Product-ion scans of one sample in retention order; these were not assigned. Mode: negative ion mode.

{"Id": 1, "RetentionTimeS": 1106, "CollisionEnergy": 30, "mass": [241.030, 217.006, 202.999, 178.872, 174.989, 173.600, 172.840, 170.829, 127.008, 122.171, 119.024, 112.987, 104.959, 59.014], "h": [29, 100, 29, 29, 43, 29, 43, 43, 43, 29, 29, 43, 43, 72]}

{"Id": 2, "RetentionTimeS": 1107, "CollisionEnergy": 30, "mass": [217.013, 202.987, 174.995, 174.813, 173.013, 160.982, 158.999, 156.993, 132.978, 127.001, 112.990, 78.955, 60.016, 59.018], "h": [74, 49, 61, 25, 37, 25, 49, 25, 25, 25, 37, 25, 37, 100]}

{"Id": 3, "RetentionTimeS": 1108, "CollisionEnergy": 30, "mass": [204.905, 174.955, 172.999, 172.844, 170.841, 158.997, 156.988, 126.990, 119.031, 118.913, 112.969, 96.969, 78.961, 59.015], "h": [16, 16, 16, 16, 16, 31, 39, 16, 16, 31, 16, 16, 23, 100]}

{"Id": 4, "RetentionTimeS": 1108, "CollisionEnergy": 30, "mass": [242.973, 217.008, 176.834, 175.005, 172.838, 156.976, 139.834, 134.867, 127.011, 118.919, 102.959, 102.919, 86.063, 59.016], "h": [25, 38, 25, 25, 38, 25, 25, 25, 25, 38, 38, 25, 25, 100]}

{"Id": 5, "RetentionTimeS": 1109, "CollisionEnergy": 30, "mass": [546.916, 217.001, 202.977, 189.951, 188.970, 158.999, 156.973, 154.244, 148.766, 141.017, 130.964, 118.914, 112.995, 59.016], "h": [12, 44, 19, 12, 12, 19, 19, 6, 6, 25, 12, 12, 12, 100]}

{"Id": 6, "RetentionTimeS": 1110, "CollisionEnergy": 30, "mass": [217.002, 174.999, 173.015, 164.935, 156.981, 146.966, 136.873, 124.000, 119.028, 114.055, 112.986, 104.952, 102.958, 59.015], "h": [53, 29, 18, 12, 12, 12, 12, 12, 12, 12, 18, 12, 12, 100]}

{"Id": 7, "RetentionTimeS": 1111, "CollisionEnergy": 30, "mass": [306.933, 217.002, 174.984, 172.998, 160.968, 157.982, 156.982, 146.962, 130.993, 126.998, 112.994, 102.916, 78.962, 59.016], "h": [20, 40, 20, 30, 20, 20, 40, 20, 20, 30, 58, 30, 30, 100]}

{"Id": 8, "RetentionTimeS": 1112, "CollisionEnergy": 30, "mass": [248.963, 217.002, 188.978, 174.982, 172.840, 168.825, 161.637, 161.219, 149.331, 146.363, 130.453, 127.208, 112.989, 59.016], "h": [20, 82, 20, 41, 20, 20, 10, 10, 10, 10, 10, 10, 41, 100]}

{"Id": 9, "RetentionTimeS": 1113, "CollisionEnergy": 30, "mass": [217.008, 202.983, 192.894, 188.967, 174.999, 173.015, 170.833, 156.986, 146.951, 128.958, 126.996, 112.987, 102.956, 59.013], "h": [30, 30, 20, 30, 30, 20, 20, 40, 20, 20, 30, 50, 30, 100]}

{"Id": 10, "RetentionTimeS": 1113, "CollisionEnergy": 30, "mass": [220.939, 217.010, 191.755, 191.448, 189.261, 182.271, 174.992, 173.023, 158.993, 156.983, 141.024, 112.991, 102.964, 59.016], "h": [20, 100, 10, 10, 10, 10, 30, 35, 20, 30, 20, 20, 20, 100]}

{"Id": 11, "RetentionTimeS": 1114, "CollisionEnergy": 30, "mass": [894.769, 356.883, 217.007, 202.990, 174.939, 173.015, 158.996, 156.991, 156.965, 135.446, 128.010, 118.913, 112.983, 59.017], "h": [33, 33, 100, 33, 67, 33, 50, 50, 33, 17, 50, 33, 67, 100]}

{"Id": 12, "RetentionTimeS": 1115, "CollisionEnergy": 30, "mass": [468.886, 216.998, 174.995, 173.008, 162.021, 156.996, 141.010, 130.975, 127.000, 118.923, 112.993, 104.961, 102.961, 59.017], "h": [18, 27, 27, 27, 18, 18, 18, 18, 27, 27, 27, 27, 18, 100]}

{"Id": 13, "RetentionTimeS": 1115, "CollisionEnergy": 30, "mass": [262.970, 217.007, 194.870, 175.001, 174.263, 173.520, 163.327, 159.009, 158.214, 156.980, 127.000, 116.982, 114.975, 59.015], "h": [15, 23, 15, 15, 8, 8, 8, 15, 8, 23, 15, 15, 15, 100]}

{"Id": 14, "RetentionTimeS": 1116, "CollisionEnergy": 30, "mass": [368.250, 216.999, 202.982, 188.971, 178.952, 174.963, 156.979, 140.224, 124.692, 118.923, 112.985, 102.966, 96.971, 59.015], "h": [12, 38, 19, 19, 12, 12, 25, 6, 12, 12, 12, 25, 12, 100]}

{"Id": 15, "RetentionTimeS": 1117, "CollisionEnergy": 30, "mass": [217.010, 202.990, 174.976, 173.010, 161.211, 156.976, 142.963, 141.025, 139.901, 127.004, 112.996, 102.958, 96.959, 59.014], "h": [83, 41, 25, 25, 17, 25, 25, 25, 17, 17, 33, 17, 17, 100]}

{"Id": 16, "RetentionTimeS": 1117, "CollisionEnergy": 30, "mass": [290.894, 216.994, 194.129, 188.930, 178.851, 175.001, 174.314, 173.511, 173.470, 172.850, 156.992, 132.981, 102.945, 59.014], "h": [29, 57, 29, 29, 29, 57, 14, 14, 14, 43, 29, 29, 29, 100]}

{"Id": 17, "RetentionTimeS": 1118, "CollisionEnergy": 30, "mass": [218.009, 216.992, 202.990, 182.862, 174.995, 173.019, 172.836, 160.977, 156.979, 130.971, 112.984, 105.018, 102.956, 59.011], "h": [15, 23, 15, 15, 23, 15, 15, 23, 69, 15, 31, 23, 23, 100]}

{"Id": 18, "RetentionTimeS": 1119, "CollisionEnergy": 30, "mass": [871.107, 217.006, 188.956, 180.291, 173.006, 163.408, 160.318, 155.688, 155.301, 151.228, 150.534, 118.917, 112.993, 59.017], "h": [22, 33, 22, 11, 22, 11, 11, 11, 11, 11, 11, 33, 33, 100]}

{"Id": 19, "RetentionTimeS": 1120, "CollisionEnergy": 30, "mass": [454.790, 217.004, 202.995, 172.827, 156.980, 141.646, 133.409, 132.722, 129.708, 112.987, 102.948, 61.038, 59.048, 59.015], "h": [13, 26, 13, 13, 13, 6, 6, 6, 6, 19, 13, 13, 13, 100]}

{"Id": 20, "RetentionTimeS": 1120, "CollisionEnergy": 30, "mass": [340.889, 276.947, 217.015, 202.989, 184.878, 173.021, 172.843, 156.976, 142.966, 112.985, 109.910, 102.961, 74.513, 59.014], "h": [18, 18, 64, 36, 18, 27, 18, 36, 18, 18, 18, 18, 18, 100]}

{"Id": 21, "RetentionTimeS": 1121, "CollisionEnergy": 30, "mass": [218.013, 217.013, 202.988, 174.993, 174.825, 173.015, 160.977, 158.917, 156.991, 142.966, 141.018, 112.988, 102.951, 59.015], "h": [13, 13, 33, 20, 20, 20, 13, 13, 20, 13, 33, 20, 13, 100]}

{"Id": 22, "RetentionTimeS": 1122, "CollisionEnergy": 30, "mass": [367.273, 308.958, 266.854, 216.986, 202.990, 174.993, 173.015, 172.836, 167.321, 156.971, 127.011, 118.925, 90.108, 59.014], "h": [25, 25, 25, 34, 38, 38, 50, 25, 12, 38, 25, 50, 25, 100]}

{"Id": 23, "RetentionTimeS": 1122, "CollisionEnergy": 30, "mass": [374.984, 256.928, 217.004, 202.991, 174.997, 158.997, 156.983, 151.266, 127.974, 127.006, 118.921, 112.988, 102.957, 59.014], "h": [25, 17, 50, 17, 25, 17, 25, 17, 17, 25, 25, 17, 25, 100]}

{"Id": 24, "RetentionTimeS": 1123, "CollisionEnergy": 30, "mass": [217.016, 202.985, 173.011, 159.970, 156.991, 150.947, 142.966, 141.013, 127.215, 127.016, 112.988, 110.905, 98.350, 59.017], "h": [36, 18, 18, 18, 27, 18, 18, 18, 9, 27, 18, 18, 18, 100]}

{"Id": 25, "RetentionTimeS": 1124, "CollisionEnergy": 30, "mass": [602.834, 283.288, 243.501, 218.013, 216.999, 202.986, 175.001, 173.017, 170.824, 165.873, 156.980, 152.959, 141.024, 59.016], "h": [15, 15, 15, 15, 15, 15, 23, 23, 15, 15, 15, 15, 15, 100]}

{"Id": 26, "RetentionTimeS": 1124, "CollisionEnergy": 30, "mass": [298.856, 218.923, 217.009, 202.995, 175.408, 174.982, 168.841, 156.988, 132.993, 126.954, 118.922, 114.982, 112.983, 59.013], "h": [14, 14, 29, 14, 14, 21, 14, 29, 14, 14, 29, 14, 21, 100]}

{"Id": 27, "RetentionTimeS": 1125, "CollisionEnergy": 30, "mass": [448.833, 275.483, 230.902, 217.002, 202.990, 174.980, 173.031, 156.988, 146.947, 142.969, 118.920, 112.988, 102.967, 59.016], "h": [11, 11, 11, 33, 17, 17, 17, 11, 17, 11, 11, 22, 11, 100]}

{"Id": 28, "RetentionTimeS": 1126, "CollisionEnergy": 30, "mass": [277.961, 252.975, 216.999, 202.977, 180.861, 173.010, 168.841, 157.986, 156.985, 147.493, 140.277, 136.862, 130.971, 59.011], "h": [22, 22, 67, 22, 22, 22, 22, 22, 22, 11, 11, 22, 22, 100]}

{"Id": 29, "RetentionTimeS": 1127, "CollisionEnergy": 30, "mass": [431.530, 328.659, 217.004, 202.988, 174.985, 173.006, 172.828, 143.592, 141.337, 136.510, 112.988, 107.025, 92.922, 59.011], "h": [13, 13, 20, 20, 13, 13, 20, 7, 7, 7, 27, 13, 13, 100]}

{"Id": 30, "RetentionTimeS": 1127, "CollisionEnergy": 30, "mass": [812.784, 318.916, 216.997, 189.978, 174.976, 168.833, 156.978, 148.956, 145.314, 134.532, 127.000, 112.998, 102.968, 59.017], "h": [31, 31, 79, 31, 63, 31, 79, 31, 16, 16, 47, 31, 31, 100]}

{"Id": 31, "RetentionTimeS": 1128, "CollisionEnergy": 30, "mass": [217.007, 180.980, 175.001, 172.998, 172.825, 156.987, 142.965, 141.013, 127.002, 118.918, 112.997, 102.953, 101.015, 59.013], "h": [74, 37, 37, 37, 86, 62, 49, 25, 62, 37, 37, 37, 25, 100]}

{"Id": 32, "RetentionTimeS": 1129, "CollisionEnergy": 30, "mass": [217.012, 202.988, 180.874, 173.006, 168.848, 158.997, 156.985, 149.002, 142.966, 141.012, 118.915, 116.986, 104.952, 59.014], "h": [62, 38, 25, 25, 38, 25, 25, 25, 25, 47, 38, 25, 25, 100]}

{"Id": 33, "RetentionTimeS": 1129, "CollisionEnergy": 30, "mass": [230.969, 218.009, 217.007, 192.978, 174.980, 173.024, 158.989, 156.980, 132.938, 132.277, 126.995, 119.034, 112.995, 59.014], "h": [20, 20, 50, 20, 20, 40, 30, 20, 20, 10, 30, 20, 20, 100]}

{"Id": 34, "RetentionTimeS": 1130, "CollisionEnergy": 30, "mass": [216.999, 202.973, 193.974, 192.409, 174.989, 173.019, 162.970, 156.977, 141.017, 102.910, 92.916, 61.559, 60.017, 59.017], "h": [55, 27, 18, 18, 18, 18, 18, 64, 27, 18, 18, 18, 18, 100]}

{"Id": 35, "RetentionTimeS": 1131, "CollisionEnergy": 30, "mass": [374.999, 248.959, 217.017, 188.979, 173.009, 158.075, 141.017, 127.000, 118.913, 112.984, 102.961, 94.922, 78.966, 59.013], "h": [25, 17, 17, 17, 33, 17, 17, 17, 17, 33, 17, 17, 17, 100]}

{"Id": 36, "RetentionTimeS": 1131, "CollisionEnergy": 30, "mass": [240.980, 217.000, 202.979, 174.995, 173.005, 170.828, 168.594, 165.685, 162.655, 156.983, 154.638, 102.955, 94.922, 59.014], "h": [10, 20, 15, 15, 15, 10, 5, 5, 5, 26, 5, 10, 10, 100]}

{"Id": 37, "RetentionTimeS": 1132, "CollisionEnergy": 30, "mass": [248.968, 217.007, 204.017, 202.990, 202.079, 179.054, 173.011, 172.815, 170.841, 160.971, 159.001, 138.279, 137.192, 59.015], "h": [17, 42, 17, 17, 17, 17, 42, 17, 17, 25, 17, 8, 8, 100]}

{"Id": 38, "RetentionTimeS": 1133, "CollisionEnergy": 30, "mass": [251.400, 217.006, 202.986, 182.871, 173.013, 172.827, 159.002, 156.988, 142.969, 130.960, 118.917, 116.962, 112.992, 59.015], "h": [18, 64, 36, 18, 27, 18, 27, 64, 18, 18, 27, 27, 45, 100]}

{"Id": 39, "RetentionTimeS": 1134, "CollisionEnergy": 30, "mass": [404.936, 217.006, 203.013, 188.969, 174.996, 173.017, 170.841, 156.974, 146.962, 141.017, 127.008, 112.985, 92.944, 59.015], "h": [18, 72, 18, 18, 45, 27, 18, 45, 18, 18, 18, 27, 18, 100]}

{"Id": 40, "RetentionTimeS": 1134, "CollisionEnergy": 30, "mass": [906.583, 510.766, 217.022, 180.853, 173.010, 172.831, 171.140, 170.849, 157.043, 156.982, 149.331, 118.924, 100.080, 59.017], "h": [16, 16, 16, 16, 16, 16, 16, 16, 24, 56, 8, 16, 16, 100]}

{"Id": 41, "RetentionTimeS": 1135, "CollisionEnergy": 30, "mass": [326.392, 217.010, 203.112, 202.991, 178.849, 174.833, 172.831, 170.833, 158.985, 156.976, 141.021, 112.995, 100.191, 59.020], "h": [22, 44, 22, 22, 33, 22, 22, 22, 22, 67, 22, 22, 22, 100]}

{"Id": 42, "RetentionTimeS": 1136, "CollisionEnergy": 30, "mass": [238.943, 217.000, 202.990, 188.974, 184.865, 173.015, 170.845, 157.989, 156.978, 140.994, 127.015, 112.985, 102.955, 59.016], "h": [25, 62, 25, 38, 25, 38, 25, 38, 62, 25, 25, 38, 50, 100]}

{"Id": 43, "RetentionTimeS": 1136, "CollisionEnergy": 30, "mass": [361.008, 244.938, 217.001, 202.968, 175.007, 160.985, 156.980, 144.727, 139.220, 134.753, 119.034, 118.927, 102.922, 59.015], "h": [20, 20, 90, 20, 30, 20, 20, 10, 10, 10, 20, 20, 20, 100]}

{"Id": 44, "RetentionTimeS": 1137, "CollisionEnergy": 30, "mass": [542.951, 217.007, 174.986, 173.023, 170.683, 160.575, 156.982, 146.524, 144.292, 141.026, 134.679, 112.987, 102.963, 59.016], "h": [17, 75, 25, 17, 8, 8, 33, 8, 8, 33, 8, 25, 25, 100]}

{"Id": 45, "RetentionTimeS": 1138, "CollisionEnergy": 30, "mass": [217.004, 202.992, 180.849, 173.005, 144.978, 137.757, 119.464, 119.374, 118.523, 112.985, 102.955, 89.025, 60.017, 59.017], "h": [57, 36, 14, 29, 14, 7, 7, 7, 7, 36, 21, 14, 21, 100]}

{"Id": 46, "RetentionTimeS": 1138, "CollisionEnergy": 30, "mass": [217.002, 202.980, 188.969, 173.012, 172.832, 168.834, 162.978, 158.984, 156.991, 143.027, 127.004, 118.917, 112.988, 59.015], "h": [41, 31, 12, 35, 12, 12, 12, 12, 18, 12, 12, 12, 12, 100]}

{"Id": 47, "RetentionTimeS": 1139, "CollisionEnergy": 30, "mass": [254.890, 237.045, 216.994, 202.986, 188.978, 173.010, 168.831, 141.020, 127.000, 118.917, 116.038, 110.162, 86.924, 59.012], "h": [11, 11, 36, 39, 11, 17, 17, 17, 17, 11, 11, 11, 11, 100]}

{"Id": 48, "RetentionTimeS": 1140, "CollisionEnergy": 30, "mass": [217.007, 202.978, 173.023, 160.982, 158.993, 156.980, 127.008, 119.041, 112.988, 102.951, 92.933, 86.832, 78.961, 59.015], "h": [32, 25, 19, 13, 13, 13, 13, 13, 13, 13, 19, 13, 13, 100]}

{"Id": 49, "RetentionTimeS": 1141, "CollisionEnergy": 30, "mass": [262.990, 216.998, 202.990, 192.960, 180.857, 178.312, 177.678, 175.773, 172.820, 160.254, 156.987, 112.985, 86.926, 59.014], "h": [20, 50, 40, 20, 20, 10, 10, 10, 40, 10, 40, 20, 20, 100]}

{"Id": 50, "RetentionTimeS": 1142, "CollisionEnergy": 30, "mass": [216.999, 202.977, 174.992, 172.999, 172.849, 170.832, 156.972, 129.972, 127.002, 118.916, 116.982, 112.984, 102.951, 59.016], "h": [50, 33, 17, 25, 25, 17, 33, 17, 25, 17, 17, 25, 65, 100]}

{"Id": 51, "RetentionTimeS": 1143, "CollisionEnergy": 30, "mass": [217.002, 202.981, 175.001, 173.011, 170.846, 158.988, 156.979, 151.719, 144.596, 141.017, 130.221, 127.000, 102.964, 59.013], "h": [50, 25, 25, 50, 38, 25, 62, 12, 12, 50, 12, 25, 25, 100]}

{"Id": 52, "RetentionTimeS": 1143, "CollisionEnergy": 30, "mass": [242.977, 217.001, 192.952, 189.034, 174.984, 173.018, 168.835, 159.028, 156.974, 150.974, 132.583, 131.475, 118.909, 59.015], "h": [15, 23, 31, 15, 15, 31, 23, 15, 23, 15, 8, 8, 15, 100]}

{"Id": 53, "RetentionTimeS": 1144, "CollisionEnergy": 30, "mass": [242.928, 217.013, 182.960, 180.865, 175.022, 173.019, 157.024, 141.011, 127.011, 118.920, 112.984, 98.976, 60.019, 59.014], "h": [33, 33, 33, 33, 33, 50, 33, 50, 33, 33, 33, 33, 33, 100]}

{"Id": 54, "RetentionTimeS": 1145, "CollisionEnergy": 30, "mass": [217.000, 203.980, 202.999, 174.986, 170.837, 159.000, 156.974, 144.990, 131.000, 118.918, 112.987, 93.727, 86.062, 59.014], "h": [90, 18, 27, 27, 18, 18, 27, 18, 18, 36, 45, 18, 18, 100]}

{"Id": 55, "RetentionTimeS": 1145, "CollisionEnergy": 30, "mass": [400.911, 216.999, 188.969, 180.946, 175.001, 172.831, 159.016, 156.977, 134.040, 104.958, 102.957, 97.006, 86.926, 59.014], "h": [18, 82, 18, 18, 36, 18, 18, 45, 27, 18, 18, 18, 18, 100]}

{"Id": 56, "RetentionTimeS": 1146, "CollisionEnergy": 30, "mass": [881.749, 260.472, 217.000, 202.986, 188.974, 174.991, 172.998, 171.620, 156.980, 154.314, 142.973, 141.005, 112.984, 59.009], "h": [24, 24, 87, 24, 35, 47, 24, 12, 71, 12, 71, 24, 24, 100]}

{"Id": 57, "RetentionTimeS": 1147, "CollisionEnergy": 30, "mass": [217.011, 188.980, 179.067, 174.993, 173.010, 172.839, 168.845, 156.999, 156.968, 142.965, 141.005, 127.000, 112.995, 59.013], "h": [51, 30, 15, 23, 23, 15, 30, 15, 15, 15, 15, 15, 15, 100]}

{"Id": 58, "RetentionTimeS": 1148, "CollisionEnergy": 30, "mass": [216.994, 202.976, 188.995, 178.850, 173.023, 168.829, 156.984, 142.981, 141.020, 136.884, 128.699, 118.909, 102.951, 59.014], "h": [21, 14, 14, 14, 14, 14, 14, 14, 21, 14, 14, 14, 14, 100]}

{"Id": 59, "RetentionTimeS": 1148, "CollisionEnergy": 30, "mass": [374.974, 216.994, 202.988, 192.957, 188.960, 180.852, 177.255, 175.328, 174.983, 174.766, 170.766, 127.000, 112.985, 59.015], "h": [29, 57, 43, 43, 29, 29, 14, 14, 57, 14, 14, 43, 43, 100]}

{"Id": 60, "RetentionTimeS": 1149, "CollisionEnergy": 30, "mass": [638.681, 202.992, 187.933, 178.863, 174.997, 173.011, 160.498, 156.980, 138.539, 137.749, 126.996, 112.984, 96.957, 59.013], "h": [20, 30, 20, 20, 79, 59, 20, 49, 10, 10, 30, 40, 30, 100]}

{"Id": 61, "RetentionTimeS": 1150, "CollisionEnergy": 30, "mass": [217.009, 202.990, 194.884, 174.983, 173.011, 156.980, 148.947, 142.985, 120.693, 120.623, 120.484, 118.920, 102.948, 59.014], "h": [53, 22, 22, 46, 44, 89, 22, 22, 11, 11, 11, 33, 22, 100]}

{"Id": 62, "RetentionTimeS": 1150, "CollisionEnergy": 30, "mass": [322.872, 216.996, 174.988, 173.010, 170.819, 160.992, 156.982, 155.949, 124.575, 122.384, 119.029, 118.913, 102.957, 59.015], "h": [15, 23, 23, 23, 36, 15, 23, 15, 8, 8, 23, 23, 15, 100]}

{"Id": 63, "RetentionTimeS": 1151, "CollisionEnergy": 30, "mass": [442.924, 174.986, 173.010, 172.827, 170.845, 156.986, 129.964, 129.026, 125.660, 118.926, 112.990, 74.967, 59.038, 59.015], "h": [11, 33, 11, 17, 11, 17, 11, 11, 6, 11, 28, 11, 11, 100]}

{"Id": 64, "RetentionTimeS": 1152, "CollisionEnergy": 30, "mass": [645.753, 260.845, 217.008, 202.994, 188.969, 173.031, 172.847, 158.996, 156.972, 126.993, 112.985, 104.955, 102.920, 59.013], "h": [22, 22, 44, 22, 22, 22, 22, 22, 22, 22, 56, 56, 33, 100]}

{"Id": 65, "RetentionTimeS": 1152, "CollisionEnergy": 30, "mass": [602.679, 217.001, 188.973, 175.017, 174.969, 173.012, 172.832, 142.967, 128.562, 118.916, 112.991, 102.958, 59.968, 59.018], "h": [24, 59, 24, 24, 36, 36, 48, 36, 12, 24, 24, 59, 24, 100]}

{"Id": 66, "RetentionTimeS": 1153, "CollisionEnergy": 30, "mass": [298.994, 217.003, 202.992, 174.980, 173.013, 172.827, 170.832, 168.845, 160.981, 156.982, 126.996, 118.916, 112.980, 59.013], "h": [15, 15, 31, 62, 31, 15, 17, 15, 23, 23, 23, 15, 23, 100]}

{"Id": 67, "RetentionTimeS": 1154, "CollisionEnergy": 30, "mass": [375.005, 350.940, 202.977, 188.977, 174.974, 170.836, 158.988, 158.924, 156.988, 141.017, 131.519, 130.590, 126.990, 59.015], "h": [17, 17, 33, 17, 50, 17, 17, 17, 25, 29, 8, 8, 25, 100]}

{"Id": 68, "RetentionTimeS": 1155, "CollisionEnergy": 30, "mass": [217.007, 175.001, 173.016, 172.826, 170.824, 158.996, 157.994, 156.988, 136.966, 135.545, 119.038, 114.042, 112.985, 59.014], "h": [44, 18, 18, 12, 12, 12, 12, 29, 12, 12, 12, 12, 28, 100]}

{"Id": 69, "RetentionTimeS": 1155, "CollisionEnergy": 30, "mass": [248.963, 217.003, 202.974, 180.968, 180.865, 178.939, 174.992, 173.019, 172.838, 170.837, 156.987, 112.982, 102.968, 59.015], "h": [12, 44, 19, 12, 12, 12, 12, 12, 12, 12, 44, 36, 19, 100]}

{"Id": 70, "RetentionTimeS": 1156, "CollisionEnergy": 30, "mass": [217.004, 174.986, 173.745, 173.011, 159.000, 156.979, 154.827, 144.966, 127.002, 116.965, 112.985, 99.924, 96.968, 59.013], "h": [84, 42, 28, 56, 28, 98, 28, 28, 42, 42, 28, 28, 28, 100]}

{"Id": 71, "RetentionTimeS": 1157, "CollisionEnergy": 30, "mass": [268.332, 217.010, 202.990, 194.910, 170.944, 156.988, 141.020, 131.497, 130.424, 126.998, 118.925, 112.987, 102.951, 59.015], "h": [12, 34, 12, 12, 12, 12, 12, 6, 6, 18, 24, 29, 12, 100]}

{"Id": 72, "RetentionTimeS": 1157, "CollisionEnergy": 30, "mass": [216.997, 194.959, 174.994, 164.928, 160.974, 158.912, 147.392, 146.631, 142.973, 136.962, 112.984, 78.957, 60.019, 59.012], "h": [50, 20, 40, 30, 30, 20, 10, 10, 20, 20, 20, 20, 20, 100]}

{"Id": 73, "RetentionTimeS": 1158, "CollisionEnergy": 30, "mass": [217.001, 202.990, 179.445, 174.984, 173.007, 170.845, 156.986, 141.009, 136.399, 136.258, 134.054, 92.980, 60.019, 59.015], "h": [100, 29, 29, 45, 71, 43, 57, 29, 14, 14, 29, 29, 29, 100]}

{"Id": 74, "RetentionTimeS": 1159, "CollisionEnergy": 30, "mass": [217.003, 202.985, 179.058, 175.005, 168.829, 158.995, 157.019, 156.976, 141.013, 134.054, 127.977, 127.007, 112.991, 59.015], "h": [21, 43, 14, 14, 14, 29, 14, 14, 14, 14, 14, 14, 21, 100]}

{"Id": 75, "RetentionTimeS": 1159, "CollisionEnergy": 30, "mass": [616.688, 514.987, 202.992, 173.012, 165.309, 164.698, 156.980, 147.277, 143.258, 141.032, 137.783, 114.967, 94.934, 59.016], "h": [18, 18, 36, 27, 9, 9, 91, 9, 9, 18, 18, 18, 27, 100]}

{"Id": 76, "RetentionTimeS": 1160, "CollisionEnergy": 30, "mass": [203.010, 196.387, 174.996, 173.010, 170.836, 167.932, 159.004, 156.974, 154.965, 141.015, 127.004, 112.986, 102.957, 59.014], "h": [19, 13, 13, 13, 19, 13, 13, 32, 13, 19, 13, 38, 19, 100]}

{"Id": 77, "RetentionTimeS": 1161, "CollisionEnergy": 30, "mass": [204.937, 202.890, 196.965, 174.990, 174.833, 173.019, 162.727, 162.549, 141.014, 132.963, 102.960, 102.929, 96.965, 59.015], "h": [33, 33, 33, 50, 33, 33, 17, 17, 67, 33, 50, 33, 33, 100]}

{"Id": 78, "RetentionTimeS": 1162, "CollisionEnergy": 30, "mass": [622.797, 427.837, 217.004, 190.909, 176.004, 173.008, 170.824, 156.980, 144.974, 136.680, 135.460, 102.949, 76.973, 59.015], "h": [20, 20, 70, 20, 20, 30, 20, 50, 20, 10, 10, 30, 20, 100]}

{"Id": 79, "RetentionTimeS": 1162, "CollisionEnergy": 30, "mass": [217.007, 202.990, 186.696, 174.991, 173.010, 172.452, 169.319, 168.845, 165.578, 145.299, 144.990, 134.874, 112.989, 59.013], "h": [44, 11, 6, 22, 11, 6, 6, 11, 6, 6, 11, 11, 17, 100]}

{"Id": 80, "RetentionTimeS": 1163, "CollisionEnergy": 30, "mass": [217.003, 204.914, 202.994, 188.958, 173.021, 168.843, 159.000, 156.980, 141.016, 130.949, 127.004, 102.951, 102.926, 59.013], "h": [21, 14, 14, 21, 29, 21, 14, 29, 21, 14, 14, 21, 14, 100]}

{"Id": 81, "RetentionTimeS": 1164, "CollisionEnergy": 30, "mass": [217.009, 188.868, 178.935, 176.986, 174.984, 173.006, 170.837, 168.857, 146.970, 141.009, 112.981, 89.022, 59.960, 59.015], "h": [50, 14, 14, 14, 14, 43, 14, 14, 14, 14, 21, 14, 14, 100]}

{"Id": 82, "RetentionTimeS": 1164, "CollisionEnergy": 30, "mass": [360.963, 244.967, 217.005, 202.985, 188.984, 173.027, 170.845, 141.020, 123.629, 120.804, 120.581, 112.994, 75.014, 59.016], "h": [25, 17, 58, 17, 25, 17, 17, 33, 8, 8, 8, 17, 17, 100]}

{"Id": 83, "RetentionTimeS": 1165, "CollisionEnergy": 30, "mass": [216.991, 202.990, 174.993, 174.946, 173.023, 172.856, 170.824, 164.924, 156.984, 141.017, 132.989, 118.923, 112.983, 59.015], "h": [36, 36, 18, 18, 18, 18, 18, 34, 18, 18, 18, 27, 27, 100]}

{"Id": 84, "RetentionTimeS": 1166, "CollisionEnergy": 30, "mass": [217.013, 204.515, 202.990, 194.981, 174.996, 173.010, 170.828, 158.996, 152.242, 118.923, 112.985, 102.951, 92.928, 59.013], "h": [42, 17, 17, 17, 17, 25, 25, 17, 8, 17, 33, 17, 17, 100]}

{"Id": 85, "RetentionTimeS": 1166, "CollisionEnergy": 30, "mass": [419.225, 250.857, 217.009, 202.990, 192.958, 174.992, 173.010, 159.000, 156.990, 135.615, 131.417, 112.988, 92.925, 59.014], "h": [29, 29, 71, 29, 43, 57, 29, 29, 43, 14, 14, 29, 29, 100]}

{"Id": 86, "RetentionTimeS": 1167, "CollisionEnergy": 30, "mass": [217.029, 216.987, 202.990, 188.978, 175.001, 173.012, 160.966, 156.980, 133.003, 127.008, 112.989, 102.960, 60.019, 59.016], "h": [23, 31, 15, 15, 15, 23, 23, 31, 15, 15, 23, 45, 15, 100]}

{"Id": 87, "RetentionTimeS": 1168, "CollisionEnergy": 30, "mass": [704.958, 577.790, 550.705, 217.015, 202.992, 178.956, 175.004, 172.852, 158.944, 156.974, 142.965, 126.993, 118.927, 59.013], "h": [22, 22, 22, 56, 67, 33, 22, 22, 22, 56, 22, 22, 22, 100]}

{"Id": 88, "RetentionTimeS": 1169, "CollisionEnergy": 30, "mass": [361.946, 347.712, 218.992, 217.010, 188.965, 179.003, 174.996, 172.827, 170.828, 168.812, 129.016, 127.014, 112.981, 59.014], "h": [18, 18, 18, 36, 27, 18, 18, 27, 18, 18, 18, 18, 36, 100]}

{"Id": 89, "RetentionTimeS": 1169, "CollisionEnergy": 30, "mass": [217.015, 188.973, 179.062, 178.948, 174.981, 173.007, 172.835, 170.828, 159.000, 156.992, 144.971, 112.891, 102.967, 59.018], "h": [74, 25, 25, 25, 61, 49, 25, 25, 25, 25, 25, 25, 37, 100]}

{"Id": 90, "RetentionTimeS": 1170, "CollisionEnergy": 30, "mass": [776.667, 304.449, 217.004, 202.981, 174.967, 172.843, 170.849, 158.996, 156.992, 127.694, 118.921, 78.963, 62.349, 59.015], "h": [15, 15, 29, 15, 15, 15, 15, 15, 22, 7, 22, 15, 15, 100]}

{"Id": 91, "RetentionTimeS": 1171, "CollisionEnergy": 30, "mass": [217.001, 188.977, 182.859, 173.012, 170.841, 157.350, 156.982, 145.976, 142.977, 140.997, 132.996, 131.000, 118.920, 59.011], "h": [44, 44, 33, 44, 22, 22, 67, 22, 22, 22, 22, 22, 22, 100]}

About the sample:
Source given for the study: Drosophila melanogaster
Mass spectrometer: Waters Xevo QTofMS
This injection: age: 7 days; organism: Drosophila melanogaster; sex: male; genotype: wild-type; strain: w1118
Dataset: Metabolomic analysis of lipt2 mutants in drosophila melanogaster
Repository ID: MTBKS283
